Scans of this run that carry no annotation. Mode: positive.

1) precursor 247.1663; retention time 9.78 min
++++, >50%: 124.085 247.164
+++, 15-50%: 165.114
++, 4-15%: 80.949 84.062 88.927 125.103 147.056 148.088 166.098 166.117 186.106 190.028 206.130 207.145 229.093

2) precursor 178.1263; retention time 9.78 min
++++, >50%: 91.058 137.106
+++, 15-50%: 95.060 109.078 119.044 138.091

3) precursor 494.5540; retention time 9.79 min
++++, >50%: 90.976 98.985 129.051 158.963 205.136 268.167 317.176 319.056 326.878 377.203 492.361 492.558
+++, 15-50%: 107.970 168.042 234.020 436.257 491.491 492.486

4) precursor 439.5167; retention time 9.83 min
++++, >50%: 85.103 175.148 186.220 288.949 299.138 437.194 437.232
+++, 15-50%: 80.950 150.134 197.037 227.195 250.176 289.980 308.149 370.364 377.425 379.203 415.030

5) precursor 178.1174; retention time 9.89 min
++++, >50%: 119.048
+++, 15-50%: 137.091 163.093

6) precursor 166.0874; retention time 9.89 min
++++, >50%: 124.087
++, 4-15%: 82.068 84.045 125.084 148.093 149.081

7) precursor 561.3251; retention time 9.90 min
++++, >50%: 559.381 559.518 561.328
++, 4-15%: 90.978 127.083 226.950 254.975 282.276 288.953 290.944 299.170 300.878 310.306 327.345 392.959 475.977 507.009 552.483

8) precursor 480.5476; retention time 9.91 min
++++, >50%: 480.548
++, 4-15%: 87.979 90.975 147.013 152.082 158.969 216.096 228.212 256.300 310.244 312.991 313.131 336.994 343.202 411.002 411.099 436.958 465.362

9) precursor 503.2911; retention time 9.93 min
++++, >50%: 503.285
++, 4-15%: 165.925 168.010 226.944 233.028 237.000 245.918 309.006 358.153 369.283 416.953 419.207 432.997 458.240 500.385 500.974 501.342 501.403

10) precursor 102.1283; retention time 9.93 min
++++, >50%: 101.071
+++, 15-50%: 102.072 102.130
++, 4-15%: 102.106

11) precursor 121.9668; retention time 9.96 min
++++, >50%: 121.965
+, <4%: 80.939 95.059 98.950

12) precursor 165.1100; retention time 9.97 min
++++, >50%: 165.111
+++, 15-50%: 83.062 124.085 125.072
++, 4-15%: 123.082 137.082 149.069 150.102

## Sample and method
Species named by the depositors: Homo sapiens
Acquired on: maXis
Study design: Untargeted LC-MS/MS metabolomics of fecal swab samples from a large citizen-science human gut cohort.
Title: AmericanGut3K dataset
Tags: Fecal
